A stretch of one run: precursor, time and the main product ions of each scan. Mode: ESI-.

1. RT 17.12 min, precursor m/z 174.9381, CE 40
78.959 (441)
156.946 (999)

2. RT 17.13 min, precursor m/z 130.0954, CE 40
64.484 (916)
86.089 (999)
91.158 (979)

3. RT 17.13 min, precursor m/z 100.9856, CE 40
56.995 (999)

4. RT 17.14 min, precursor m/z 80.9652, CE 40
62.964 (37)
78.959 (286)
80.965 (999)

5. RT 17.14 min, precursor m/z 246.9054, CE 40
92.939 (50)
101.975 (58)
246.906 (999)

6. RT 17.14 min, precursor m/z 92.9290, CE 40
65.040 (999)
73.011 (333)
74.991 (871)
76.988 (570)
92.929 (775)

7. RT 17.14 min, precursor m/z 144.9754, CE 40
54.100 (959)
57.054 (965)
65.517 (902)
66.029 (999)
68.463 (882)

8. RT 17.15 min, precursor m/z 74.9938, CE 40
59.967 (999)
74.991 (780)
74.994 (451)

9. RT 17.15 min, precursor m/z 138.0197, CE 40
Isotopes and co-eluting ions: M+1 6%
61.489 (576)
77.982 (558)
82.413 (476)
85.556 (509)
89.276 (490)
109.025 (999)

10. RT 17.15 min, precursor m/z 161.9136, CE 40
115.921 (999)
161.914 (115)

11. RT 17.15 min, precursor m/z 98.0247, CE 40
53.709 (94)
98.025 (999)

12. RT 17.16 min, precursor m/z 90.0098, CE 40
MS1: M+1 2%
90.010 (999)

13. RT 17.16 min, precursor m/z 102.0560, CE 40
63.959 (365)
73.029 (999)
102.056 (848)

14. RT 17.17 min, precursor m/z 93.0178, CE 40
65.040 (966)
73.011 (363)
74.991 (999)
76.988 (517)

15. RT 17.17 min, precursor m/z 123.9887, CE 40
62.854 (999)
63.737 (929)
81.225 (997)

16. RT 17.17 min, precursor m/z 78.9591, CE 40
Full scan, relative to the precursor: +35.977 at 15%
78.919 (18)
78.959 (999)

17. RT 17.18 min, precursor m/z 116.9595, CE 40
99.926 (999)

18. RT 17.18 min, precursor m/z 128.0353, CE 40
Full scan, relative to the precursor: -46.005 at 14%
53.080 (548)
56.912 (482)
58.989 (512)
63.915 (615)
65.060 (665)
69.008 (539)
71.905 (636)
80.982 (581)
83.114 (524)
84.988 (558)
91.883 (656)
97.895 (597)
110.135 (704)
112.928 (662)
113.129 (553)
123.121 (637)
123.140 (541)
128.035 (999)

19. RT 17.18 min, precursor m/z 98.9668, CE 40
56.890 (762)
57.034 (999)
67.822 (610)
73.286 (625)

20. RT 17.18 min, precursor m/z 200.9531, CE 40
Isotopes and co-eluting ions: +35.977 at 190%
78.959 (156)
94.993 (65)
99.881 (43)
110.141 (45)
130.925 (46)
154.854 (55)
156.946 (999)
200.953 (937)

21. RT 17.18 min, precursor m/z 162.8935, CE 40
56.996 (186)
60.993 (41)
89.043 (43)
116.921 (92)
122.968 (135)
145.891 (52)
147.030 (55)
162.894 (999)

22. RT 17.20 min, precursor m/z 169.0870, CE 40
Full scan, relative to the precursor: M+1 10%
125.097 (999)
169.085 (101)

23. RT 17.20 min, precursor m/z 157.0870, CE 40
78.959 (999)

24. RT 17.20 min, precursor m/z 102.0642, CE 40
56.362 (999)
58.268 (799)
93.889 (899)

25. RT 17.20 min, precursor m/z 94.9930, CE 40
76.970 (999)
78.959 (100)
94.993 (135)

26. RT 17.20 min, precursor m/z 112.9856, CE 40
66.481 (172)
68.996 (999)
74.599 (188)
80.897 (193)
99.338 (180)
110.591 (207)

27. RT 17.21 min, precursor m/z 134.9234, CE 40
59.984 (776)
89.050 (737)
93.034 (999)
119.006 (714)

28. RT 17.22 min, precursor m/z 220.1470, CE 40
55.036 (12)
148.053 (59)
205.124 (275)
205.146 (11)
220.147 (999)

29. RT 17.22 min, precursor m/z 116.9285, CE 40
53.764 (72)
56.247 (75)
58.841 (70)
63.377 (83)
63.576 (69)
75.044 (79)
100.926 (999)

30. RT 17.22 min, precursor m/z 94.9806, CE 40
60.581 (52)
66.176 (43)
68.630 (46)
77.970 (999)
80.256 (45)
85.297 (51)
87.845 (54)

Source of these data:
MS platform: Thermo Q Exactive HF-X Orbitrap
Run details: run type: pooled QC; method: negative ion data-dependent MS/MS; chromatography: HILIC; SeQuant ZIC- pHILIC (150 x 2.1mm,5um); material: Blood (serum)
Title: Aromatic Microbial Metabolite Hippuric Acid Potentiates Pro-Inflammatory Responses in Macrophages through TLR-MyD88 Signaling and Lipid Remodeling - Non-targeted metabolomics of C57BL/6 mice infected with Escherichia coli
